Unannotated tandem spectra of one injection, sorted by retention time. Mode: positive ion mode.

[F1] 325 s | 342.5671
105.0326 [31];
149.0575 [12];
149.9781 [5];
151.1100 [5];
163.0734 [100];
164.0774 [17];
176.9952 [6];
196.0558 [5];
197.0900 [5];
285.0266 [6];
291.1784 [5];
305.2159 [5];
327.0679 [6];
340.1132 [9]

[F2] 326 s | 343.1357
99.1220 [3];
105.0321 [33];
105.0697 [3];
106.0364 [3];
149.0569 [5];
152.0009 [3];
153.0493 [3];
163.0740 [100];
164.0758 [14];
263.2037 [3];
267.0070 [2];
283.0218 [3];
300.1175 [3];
322.6655 [3]

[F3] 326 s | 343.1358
105.0318 [46];
106.0382 [4];
138.8957 [4];
146.9018 [4];
149.0616 [7];
163.0732 [100];
164.0753 [15];
215.1101 [4];
232.2127 [4];
254.2013 [4];
283.0362 [4];
295.0895 [4];
340.2592 [6];
341.1876 [6]

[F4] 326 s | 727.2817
105.0400 [32];
105.0656 [32];
169.0973 [78];
197.1318 [41];
225.1606 [100];
285.1862 [41];
337.1015 [95];
338.0983 [49];
345.2060 [45];
411.2254 [53];
412.2330 [44];
416.0596 [49];
434.0786 [62];
724.4441 [47]

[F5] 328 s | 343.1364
95.0379 [4];
103.0497 [5];
104.9963 [4];
105.0315 [45];
106.0331 [8];
113.0601 [6];
133.0515 [4];
159.1221 [5];
163.0727 [100];
164.0763 [19];
181.0518 [5];
226.1361 [5];
271.1656 [5];
278.1010 [4]

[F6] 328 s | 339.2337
163.0747 [3];
337.1030 [100]

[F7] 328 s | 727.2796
93.0674 [23];
105.0321 [22];
143.0692 [23];
155.0848 [21];
165.0627 [23];
183.1149 [21];
226.1586 [30];
232.1521 [22];
329.1801 [23];
337.1019 [100];
434.0731 [31];
487.2178 [22];
570.2234 [21];
710.4444 [21]

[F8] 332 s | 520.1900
105.0316 [29];
107.0826 [11];
119.0850 [11];
149.0580 [100];
150.0609 [13];
155.0853 [12];
163.0722 [13];
184.0713 [14];
193.0829 [15];
293.0998 [40];
293.7012 [14];
294.0993 [21];
321.1212 [12];
337.1221 [12]

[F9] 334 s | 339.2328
105.0355 [3];
134.0993 [3];
151.0904 [3];
157.0773 [4];
159.1146 [2];
163.0775 [2];
277.1039 [3];
285.2011 [3];
299.1581 [3];
321.1674 [3];
323.2532 [3];
335.9746 [3];
337.1027 [100];
337.2311 [6]

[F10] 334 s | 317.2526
105.0315 [14];
106.0338 [6];
111.0796 [4];
139.1067 [6];
141.1228 [5];
149.0582 [100];
150.0611 [15];
162.1332 [4];
245.2254 [7];
253.2519 [7];
263.2361 [8];
281.2454 [5];
299.2558 [13];
312.2022 [4]

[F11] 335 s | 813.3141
116.0562 [65];
117.0705 [100];
181.1001 [77];
199.1105 [60];
209.1299 [60];
251.1775 [70];
347.1334 [65];
365.1277 [100];
432.7971 [63];
453.2591 [60];
453.3056 [77];
513.2485 [79];
793.4150 [77];
811.3499 [86]

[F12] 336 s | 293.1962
95.0845 [32];
115.0518 [31];
133.0952 [54];
151.1103 [100];
165.0219 [36];
180.0502 [31];
201.1116 [51];
236.2017 [36];
237.1468 [35];
247.2036 [42];
252.1589 [35];
273.1665 [34];
275.1983 [89];
291.1943 [46]

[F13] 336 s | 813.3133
117.0694 [85];
137.0975 [52];
155.0829 [56];
167.1100 [52];
183.1132 [100];
196.1184 [87];
210.1399 [56];
223.1415 [62];
251.1857 [75];
269.1495 [52];
311.2022 [50];
553.4290 [52];
565.3112 [52];
809.3032 [52]

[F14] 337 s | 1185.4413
95.0466 [48];
113.0580 [37];
243.1127 [41];
383.2376 [44];
766.3436 [62];
825.3610 [60];
885.3998 [55];
886.3937 [51];
945.4207 [100];
946.4028 [63];
1005.4357 [86];
1065.4396 [62];
1066.4573 [45];
1181.5404 [63]

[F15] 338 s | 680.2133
337.1028 [56];
338.1061 [12];
339.1090 [3];
365.1335 [100];
366.1367 [21];
367.1373 [4]

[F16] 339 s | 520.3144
99.0449 [18];
104.1043 [44];
105.0317 [29];
117.0879 [35];
124.9988 [22];
163.0740 [100];
183.1364 [17];
184.0704 [68];
221.1140 [36];
265.1046 [25];
362.1235 [15];
365.1317 [15];
388.6718 [16];
498.4951 [27]

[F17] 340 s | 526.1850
119.0819 [57];
159.0946 [60];
177.1566 [74];
204.1098 [63];
270.1942 [60];
295.2331 [60];
339.1380 [60];
449.3816 [69];
470.2619 [86];
473.3583 [69];
480.6662 [66];
489.3578 [86];
490.3520 [97];
511.3163 [100]

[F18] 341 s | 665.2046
105.0330 [5];
163.0256 [6];
173.1101 [5];
223.1355 [5];
224.0333 [6];
237.1253 [5];
269.0450 [8];
337.1009 [66];
338.1053 [17];
351.1151 [100];
352.1216 [30];
365.1381 [14];
620.7368 [5];
624.2786 [6]

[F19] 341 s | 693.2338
119.0850 [7];
126.0976 [8];
261.0954 [7];
276.0789 [7];
337.0824 [7];
351.1173 [49];
352.1240 [14];
353.1186 [7];
365.0805 [7];
365.1324 [100];
366.1366 [19];
447.3146 [7];
639.4360 [7];
674.4228 [7]

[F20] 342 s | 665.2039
163.1068 [4];
235.1690 [4];
278.0811 [4];
337.1037 [87];
338.1039 [16];
339.1028 [5];
351.1178 [100];
352.1184 [24];
353.2012 [4];
365.1304 [5];
460.2016 [4];
505.6762 [4];
609.3520 [4];
663.4370 [8]

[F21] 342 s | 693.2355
141.0905 [6];
277.1688 [6];
343.1553 [8];
351.1162 [72];
352.1196 [16];
353.0767 [9];
353.1214 [6];
359.1897 [5];
364.0404 [7];
365.1338 [100];
366.1367 [36];
367.1353 [7];
529.7819 [6];
607.3660 [6]

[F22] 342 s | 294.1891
98.9855 [97];
111.1173 [83];
112.0392 [100];
125.0549 [72];
165.1266 [72];
195.0954 [66];
211.1483 [66];
222.1187 [66];
233.2257 [86];
237.1130 [66];
250.1863 [97];
252.2409 [72];
259.1676 [66];
277.2198 [72]

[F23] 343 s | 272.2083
90.0539 [54];
95.0831 [30];
97.0976 [6];
109.0997 [39];
123.1137 [15];
149.0567 [5];
165.1662 [18];
166.1680 [6];
183.1721 [100];
184.1750 [14];
194.1286 [5];
254.2086 [8];
255.2165 [6];
257.2435 [8]

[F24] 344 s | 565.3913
99.0429 [5];
105.0697 [5];
197.0788 [5];
206.1257 [5];
226.1241 [5];
227.1302 [5];
294.2023 [100];
295.2063 [22];
325.2635 [5];
365.1298 [6];
463.1106 [5];
480.4220 [5];
481.7171 [5];
563.3585 [5]

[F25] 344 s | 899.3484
105.0676 [47];
131.0860 [47];
181.0997 [58];
277.1972 [100];
278.1962 [50];
306.1608 [48];
399.2432 [52];
479.2402 [50];
539.2609 [61];
624.2833 [56];
659.3266 [70];
895.4333 [67];
896.4476 [42];
897.5684 [44]

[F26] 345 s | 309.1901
123.0417 [11];
139.1114 [7];
156.9701 [6];
161.0944 [6];
177.1312 [8];
193.1203 [100];
194.1224 [19];
201.1063 [8];
245.1881 [6];
254.1833 [7];
273.1828 [7];
288.1499 [7];
291.1912 [15];
307.1606 [7]

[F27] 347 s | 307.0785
105.0301 [9];
113.0580 [8];
128.0609 [7];
153.0865 [22];
163.0746 [49];
165.0860 [20];
171.0973 [9];
177.1302 [10];
179.1057 [21];
245.1898 [18];
263.1971 [18];
273.1804 [12];
291.1922 [100];
292.2001 [14]

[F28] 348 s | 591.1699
105.0310 [10];
106.0420 [4];
163.0717 [11];
164.0782 [3];
187.0993 [3];
211.0645 [3];
233.1468 [3];
235.2004 [3];
241.1621 [3];
307.0926 [100];
308.0966 [17];
335.1843 [3];
462.0801 [4];
506.2978 [3]

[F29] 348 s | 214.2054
104.0918 [46];
133.0882 [57];
143.0312 [54];
143.0835 [48];
145.0115 [46];
166.0604 [54];
174.1265 [63];
192.9835 [46];
197.0101 [100];
198.1549 [43]

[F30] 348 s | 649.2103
105.0322 [5];
149.0576 [4];
161.9991 [3];
319.1965 [3];
337.1022 [100];
338.1068 [16];
365.1327 [58];
366.1379 [13];
367.1405 [7];
387.7316 [4];
401.0489 [3];
427.1983 [3];
647.3521 [4];
647.4203 [5]

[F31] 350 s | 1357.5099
131.0844 [44];
141.0716 [48];
165.0883 [44];
337.1004 [49];
417.2509 [56];
495.2908 [46];
1057.4573 [49];
1059.4656 [59];
1117.5089 [59];
1177.5001 [61];
1238.5293 [93];
1297.5422 [100];
1298.5477 [77];
1354.5906 [54]

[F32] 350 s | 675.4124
105.0323 [5];
160.0867 [5];
163.0755 [14];
268.1718 [6];
291.2158 [7];
315.1107 [6];
335.2171 [8];
337.1020 [63];
338.0989 [12];
341.0336 [6];
361.2047 [5];
365.1330 [100];
365.7152 [6];
366.1389 [23]

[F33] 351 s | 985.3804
129.0708 [32];
133.1072 [35];
169.1051 [35];
249.1183 [34];
304.2115 [35];
336.2189 [38];
337.1053 [44];
363.2286 [100];
671.4594 [38];
745.3510 [48];
904.4276 [38];
982.4821 [40];
983.4152 [38];
983.4722 [34]

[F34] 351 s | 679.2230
120.0872 [2];
121.0631 [3];
177.1090 [2];
184.0739 [2];
229.0786 [3];
313.6653 [3];
337.1021 [63];
338.1071 [13];
339.1042 [3];
365.1328 [100];
366.1367 [19];
367.1371 [5];
469.2061 [3];
624.5071 [3]

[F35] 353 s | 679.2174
91.0512 [2];
137.1091 [2];
278.1541 [2];
337.1026 [66];
338.1056 [14];
339.1102 [2];
351.1865 [2];
365.1337 [100];
366.1377 [29];
367.1371 [4];
489.3042 [2];
578.2467 [3];
619.7565 [3];
627.3275 [2]

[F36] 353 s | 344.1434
102.8783 [3];
105.0323 [62];
106.0350 [3];
107.0373 [3];
108.0414 [3];
153.0961 [3];
163.0735 [100];
164.0772 [23];
165.1241 [3];
203.0234 [3];
253.2018 [3];
327.0866 [3];
342.2705 [4];
342.3292 [3]

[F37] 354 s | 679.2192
180.9984 [2];
335.1852 [3];
337.1026 [100];
338.1048 [23];
338.2630 [5];
339.1128 [6];
353.1950 [3];
365.1335 [79];
366.1369 [21];
367.1401 [4];
460.2529 [2];
677.3322 [5]

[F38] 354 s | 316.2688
105.0310 [27];
106.0846 [100];
106.1239 [4];
107.0913 [4];
149.0576 [54];
150.0619 [6];
163.0764 [4];
211.2055 [6];
224.0720 [3];
255.2294 [39];
256.2300 [3];
279.0700 [3];
298.2719 [10];
307.1642 [4]

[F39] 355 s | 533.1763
105.0311 [17];
163.0735 [9];
362.1253 [100];
363.1290 [8];
364.1294 [2];
399.1066 [2];
503.1354 [22];
504.1399 [6];
505.1383 [3];
521.1443 [2]

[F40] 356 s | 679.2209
337.1025 [100];
338.1047 [21];
339.1065 [4];
365.1327 [60];
366.1357 [19];
367.1368 [3]

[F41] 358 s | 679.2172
145.1002 [2];
255.1320 [3];
321.6678 [5];
337.1021 [91];
338.1056 [22];
339.1037 [4];
365.1332 [100];
366.1355 [27];
367.1369 [5];
442.2118 [3];
501.1664 [3];
532.5770 [3];
537.7282 [3];
677.4081 [4]

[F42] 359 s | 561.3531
233.1256 [59];
262.1052 [49];
293.0985 [57];
337.1038 [49];
341.2503 [49];
358.1958 [53];
365.1325 [53];
366.1336 [49];
489.3444 [49];
532.0038 [51];
543.3491 [98];
552.8620 [100];
553.3611 [59];
559.3450 [71]

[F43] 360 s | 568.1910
105.0320 [25];
106.0351 [5];
149.0578 [100];
150.0606 [12];
193.0842 [55];
194.0873 [5];
293.2278 [2];
341.1000 [51];
342.1046 [15];
343.1034 [4];
359.1107 [2];
385.1223 [4];
565.3646 [3]

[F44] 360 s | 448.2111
105.0321 [35];
105.0636 [6];
149.0577 [49];
163.0307 [7];
163.0724 [100];
164.0768 [12];
165.0858 [7];
166.0886 [7];
176.1420 [6];
203.0602 [7];
277.2159 [6];
287.1924 [7];
295.0111 [6];
426.1472 [6]

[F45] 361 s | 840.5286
92.0595 [36];
121.0619 [50];
135.0808 [32];
149.1030 [32];
150.0659 [32];
151.1150 [32];
233.1895 [100];
243.1423 [39];
337.2150 [32];
363.1383 [35];
507.3142 [50];
567.3173 [33];
668.2855 [33];
823.5341 [40]

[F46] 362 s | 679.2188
163.0714 [5];
319.1914 [4];
337.1020 [57];
337.2012 [11];
338.1060 [16];
338.2009 [5];
355.1807 [4];
357.1977 [4];
364.4466 [5];
365.1333 [100];
366.1391 [17];
367.1394 [8];
443.3081 [4];
652.3257 [4]

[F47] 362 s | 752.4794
101.0594 [46];
105.0329 [54];
109.0668 [50];
124.1119 [52];
183.0935 [56];
197.0061 [48];
210.0232 [50];
308.0360 [52];
364.0406 [52];
416.0215 [50];
485.2278 [48];
555.4654 [60];
735.4912 [100];
736.4737 [58]

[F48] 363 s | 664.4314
105.0677 [24];
140.0840 [29];
163.0760 [28];
209.1195 [25];
221.1398 [26];
252.0106 [24];
321.2218 [44];
365.1344 [100];
366.1390 [69];
477.1379 [25];
493.2387 [25];
535.3034 [30];
647.4379 [79];
648.4413 [50]

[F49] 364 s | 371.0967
105.0324 [100];
106.0353 [10];
163.0730 [86];
164.0768 [20];
179.0138 [5];
192.9946 [5];
235.0028 [6];
253.0100 [5];
293.0302 [5];
295.0426 [5];
309.0925 [7];
310.0945 [7];
357.0372 [5];
369.1141 [8]

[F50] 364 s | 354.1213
91.0512 [9];
105.0327 [100];
106.0379 [10];
163.0722 [59];
174.0164 [9];
181.0465 [10];
199.0464 [9];
265.2658 [11];
268.0546 [10];
293.1189 [9];
294.1147 [18];
304.0669 [10];
333.1854 [12];
334.0097 [10]

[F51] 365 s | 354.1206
105.0320 [100];
106.0351 [15];
157.0125 [15];
163.0723 [75];
164.0741 [15];
183.0369 [16];
222.0735 [19];
227.1688 [15];
281.1063 [16];
289.2073 [15];
293.1142 [41];
294.1214 [32];
313.1776 [15];
352.2676 [17]

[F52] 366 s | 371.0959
105.0316 [92];
106.0340 [15];
163.0732 [100];
163.1144 [4];
164.0744 [7];
165.0244 [4];
194.9689 [5];
236.9984 [5];
253.0106 [6];
293.0329 [5];
309.0940 [9];
353.2631 [6];
368.1471 [6];
369.1171 [5]

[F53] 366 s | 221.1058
105.0311 [100];
106.0358 [16];
116.9991 [16];
160.9883 [32];
163.0719 [27];
165.0831 [10];
178.9991 [28];
190.9781 [6];
197.0109 [35];
211.0588 [8];
215.0215 [27];
217.0185 [7];
218.0694 [8];
219.0246 [7]

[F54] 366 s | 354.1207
105.0312 [70];
163.0737 [100];
164.0731 [27];
165.0806 [15];
215.1743 [14];
254.0883 [18];
263.2329 [15];
294.1177 [16];
295.0862 [15];
321.1995 [15];
326.0888 [15];
331.2973 [15];
333.1990 [15];
333.6936 [18]

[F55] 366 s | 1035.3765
105.0303 [36];
163.0737 [42];
197.0116 [18];
369.1401 [27];
387.1464 [23];
405.1580 [44];
423.1637 [25];
433.2263 [16];
571.2357 [66];
589.2452 [35];
693.2755 [100];
694.2773 [42];
695.2814 [23];
711.2790 [17]

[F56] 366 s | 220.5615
105.0325 [49];
106.0354 [16];
114.9686 [6];
116.9992 [10];
160.9897 [10];
162.9825 [6];
163.0731 [31];
178.9978 [12];
197.0096 [16];
200.0593 [6];
209.0619 [100];
211.0634 [10];
215.0210 [12];
218.0664 [24]

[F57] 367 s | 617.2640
163.0713 [37];
177.0852 [54];
199.1665 [41];
227.1269 [37];
272.2593 [44];
274.1729 [46];
279.0667 [38];
299.1093 [37];
317.1256 [40];
345.3206 [43];
356.6734 [49];
362.1170 [100];
547.2953 [38];
603.3939 [48]

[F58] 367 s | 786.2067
105.0324 [19];
160.9898 [10];
163.0797 [13];
174.1396 [7];
197.0089 [7];
322.0607 [14];
323.0605 [9];
340.0663 [10];
444.0941 [83];
445.0916 [24];
446.0985 [10];
462.1030 [100];
463.1058 [30];
466.0959 [8]

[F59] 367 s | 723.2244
381.1074 [100];
382.1115 [21];
383.1085 [11];
384.1090 [3]

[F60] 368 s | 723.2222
335.0533 [2];
381.1081 [100];
382.1107 [28];
383.1078 [15]

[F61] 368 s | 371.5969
105.0320 [77];
106.0341 [7];
163.0736 [100];
164.0785 [8];
235.0083 [4];
238.0140 [5];
253.0046 [5];
270.0079 [4];
293.0430 [6];
309.0963 [12];
311.0540 [10];
315.0445 [4];
341.0243 [4];
369.1162 [6]

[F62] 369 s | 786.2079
105.0310 [18];
163.0703 [12];
178.9991 [12];
197.0120 [15];
201.0170 [12];
322.0553 [19];
341.0717 [11];
365.1395 [16];
444.0946 [80];
445.0947 [25];
448.0803 [10];
462.1028 [100];
463.1079 [33];
464.1042 [11]

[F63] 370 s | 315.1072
105.0318 [25];
106.0343 [4];
109.0999 [4];
149.0575 [100];
150.0622 [18];
177.0902 [8];
178.0871 [4];
181.1562 [4];
250.1706 [5];
263.2329 [7];
275.0246 [5];
277.0708 [4];
296.1048 [5];
313.1643 [4]

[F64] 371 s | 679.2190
319.1903 [3];
337.1029 [52];
337.2077 [4];
338.1066 [11];
339.1082 [3];
365.1346 [100];
366.1380 [25];
367.1329 [5];
677.3607 [2]

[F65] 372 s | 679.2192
337.1029 [55];
337.1512 [3];
338.1062 [9];
365.1334 [100];
366.1361 [24];
367.1404 [4]

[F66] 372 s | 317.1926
105.0339 [24];
123.0796 [9];
137.1044 [8];
137.9974 [7];
149.0584 [100];
150.0604 [16];
162.1409 [9];
177.0887 [23];
179.1415 [13];
185.8911 [8];
193.1521 [10];
221.1146 [8];
223.0345 [7];
297.2074 [9]

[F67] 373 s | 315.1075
105.0310 [41];
149.0579 [100];
150.0616 [23];
151.1100 [6];
177.0894 [16];
179.1335 [6];
197.1598 [6];
213.1638 [6];
219.2060 [6];
245.2214 [7];
268.2531 [6];
278.2137 [6];
296.2279 [6];
313.1607 [9]

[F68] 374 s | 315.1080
104.8640 [4];
105.0323 [19];
105.0717 [5];
106.0376 [9];
149.0574 [100];
150.0589 [14];
177.0890 [13];
178.0950 [5];
181.1000 [6];
278.2270 [5];
279.2361 [5];
295.1681 [5];
296.2245 [5];
297.2999 [5]

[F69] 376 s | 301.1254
105.0314 [47];
135.1142 [51];
163.0713 [53];
177.0877 [100];
183.1364 [49];
209.1107 [49];
229.1207 [47];
239.1286 [47];
245.1831 [56];
249.2061 [51];
255.0843 [51];
263.1167 [49];
282.3343 [56];
285.2011 [67]

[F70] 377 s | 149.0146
93.0310 [18];
105.0307 [100];
106.0378 [18];
112.0013 [31];
121.0266 [85];
130.9637 [21]

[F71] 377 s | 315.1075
105.0322 [41];
106.0328 [5];
149.0575 [100];
150.0616 [21];
177.0873 [15];
178.0919 [5];
216.1641 [6];
265.1491 [6];
278.1839 [6];
281.1729 [6];
285.0736 [6];
313.0916 [5];
313.1597 [5];
313.2288 [5]

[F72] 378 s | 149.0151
98.8688 [17];
105.0328 [79];
106.0318 [15];
111.0439 [22];
121.0273 [100];
122.0299 [26]

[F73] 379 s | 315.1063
105.0322 [33];
106.0345 [6];
139.1044 [5];
149.0584 [100];
150.0660 [14];
161.0667 [5];
173.1153 [6];
177.0891 [14];
200.9663 [5];
271.1100 [6];
273.1598 [5];
313.1639 [16];
313.1953 [6];
313.2602 [5]

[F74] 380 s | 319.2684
105.0310 [39];
106.0297 [29];
107.0373 [36];
151.0667 [35];
151.0965 [96];
157.1172 [36];
203.1367 [33];
220.1372 [29];
286.2026 [35];
299.1987 [33];
303.1320 [30];
305.2403 [30];
307.2896 [35];
317.2040 [100]

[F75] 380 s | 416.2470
105.0290 [6];
132.8544 [6];
133.0860 [8];
151.0937 [34];
152.0965 [5];
163.0731 [11];
271.1035 [5];
271.1477 [6];
273.1697 [5];
298.1816 [8];
319.2810 [100];
320.2884 [25];
368.0648 [6];
401.2165 [12]

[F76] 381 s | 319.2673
125.0927 [45];
127.1110 [43];
133.0829 [45];
141.0716 [47];
145.0571 [49];
150.0634 [100];
151.0655 [51];
151.0974 [43];
248.1715 [45];
252.8918 [45];
264.0949 [47];
317.2293 [45];
317.3097 [43];
317.7100 [51]

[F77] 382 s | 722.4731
105.0290 [8];
121.0617 [9];
133.0825 [8];
149.0616 [9];
247.1999 [9];
353.2179 [11];
365.1362 [57];
367.1386 [10];
379.1493 [100];
380.1496 [20];
381.1096 [12];
466.5227 [10];
682.1200 [9];
705.4766 [14]

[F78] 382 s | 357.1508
104.9206 [4];
105.0311 [42];
108.0413 [4];
109.0999 [4];
119.0479 [21];
163.0733 [100];
164.0808 [5];
177.0884 [26];
211.1974 [5];
231.2079 [4];
261.9442 [4];
263.0652 [4];
291.0495 [4];
355.2812 [9]

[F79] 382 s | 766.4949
107.0476 [42];
131.0889 [44];
231.0054 [44];
247.2015 [49];
304.0777 [45];
319.2285 [42];
337.1043 [69];
365.1033 [44];
365.1305 [100];
401.1763 [44];
619.2318 [45];
653.3464 [47];
749.5051 [76];
751.5080 [60]

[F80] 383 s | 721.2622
106.0748 [8];
133.0836 [12];
137.1323 [9];
248.2059 [9];
355.2142 [9];
365.1351 [93];
366.1402 [31];
379.1513 [100];
380.1499 [31];
381.1083 [13];
431.2556 [8];
679.2488 [19];
705.4789 [25];
706.4620 [12]

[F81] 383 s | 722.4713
121.0626 [14];
142.1006 [8];
247.1983 [10];
291.2312 [14];
365.1338 [72];
366.1436 [45];
379.1485 [100];
380.1516 [31];
381.1037 [8];
381.1529 [9];
383.1530 [9];
641.3459 [10];
705.4740 [19];
706.4797 [10]

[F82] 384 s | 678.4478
105.0317 [4];
119.0828 [3];
244.0544 [3];
247.2028 [3];
291.2298 [3];
337.1016 [47];
338.1034 [7];
349.1757 [3];
365.1328 [100];
366.1355 [24];
367.1399 [3];
379.1463 [6];
661.4547 [7];
662.4572 [9]

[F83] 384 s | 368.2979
96.9939 [8];
106.0836 [12];
107.0434 [7];
136.9228 [6];
165.0857 [6];
199.0346 [8];
227.1240 [11];
239.0733 [6];
309.1569 [6];
327.1971 [22];
365.1429 [15];
365.8710 [7];
366.1370 [100];
366.2514 [7]

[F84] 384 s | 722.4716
121.1003 [15];
146.1054 [11];
177.1121 [12];
223.1544 [12];
247.2034 [35];
291.2291 [16];
365.1330 [92];
366.1373 [29];
379.1479 [100];
380.1505 [34];
381.1014 [12];
405.2805 [11];
705.4775 [68];
706.4852 [33]

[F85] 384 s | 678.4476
117.0715 [3];
149.0616 [4];
177.1073 [3];
247.2069 [3];
291.2339 [5];
337.1015 [49];
338.1054 [14];
339.1546 [3];
365.1332 [100];
366.1376 [25];
441.2550 [3];
617.4269 [3];
661.4504 [15];
662.4472 [8]

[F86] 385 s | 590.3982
121.0604 [19];
129.0708 [13];
165.1368 [13];
195.1217 [23];
213.0594 [14];
247.1967 [13];
291.2292 [25];
311.2019 [13];
317.2425 [24];
335.2580 [13];
379.1421 [15];
447.2605 [15];
573.3995 [100];
574.3945 [20]

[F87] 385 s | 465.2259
105.0351 [5];
119.0828 [5];
121.0981 [6];
166.0912 [6];
167.0046 [6];
177.1106 [6];
203.0999 [7];
334.0642 [6];
385.2900 [100];
386.2926 [27];
419.1780 [7];
451.3460 [6];
460.8161 [6];
463.3002 [39]

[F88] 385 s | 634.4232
121.0638 [13];
133.0855 [17];
165.0872 [10];
177.1102 [17];
221.1369 [13];
247.2027 [17];
255.1591 [12];
291.2257 [20];
335.2575 [15];
337.1068 [42];
617.4237 [100];
618.4304 [44];
619.4429 [15];
631.4458 [10]

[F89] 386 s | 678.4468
133.0861 [3];
135.0828 [4];
221.1375 [4];
247.2066 [5];
291.2293 [4];
337.1013 [54];
338.1066 [11];
339.1047 [3];
365.1324 [100];
366.1360 [19];
367.1392 [5];
661.4538 [12];
662.4577 [6];
663.4352 [5]

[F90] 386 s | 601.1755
105.0323 [14];
125.0927 [13];
211.1888 [15];
233.0755 [21];
234.0797 [19];
261.1031 [19];
262.1116 [14];
279.2062 [19];
365.1349 [100];
365.2021 [14];
528.3094 [14];
532.1963 [13];
580.3760 [14];
596.3964 [13]

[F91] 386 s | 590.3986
121.0631 [9];
133.0843 [23];
177.1088 [11];
191.1036 [9];
247.2075 [9];
253.1374 [12];
265.1672 [9];
291.2293 [14];
336.2592 [9];
403.2218 [9];
447.2537 [18];
573.3987 [100];
574.3997 [36];
575.4024 [11]

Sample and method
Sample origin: Homo sapiens
Acquired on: maXis
Material: skin swab
Dataset: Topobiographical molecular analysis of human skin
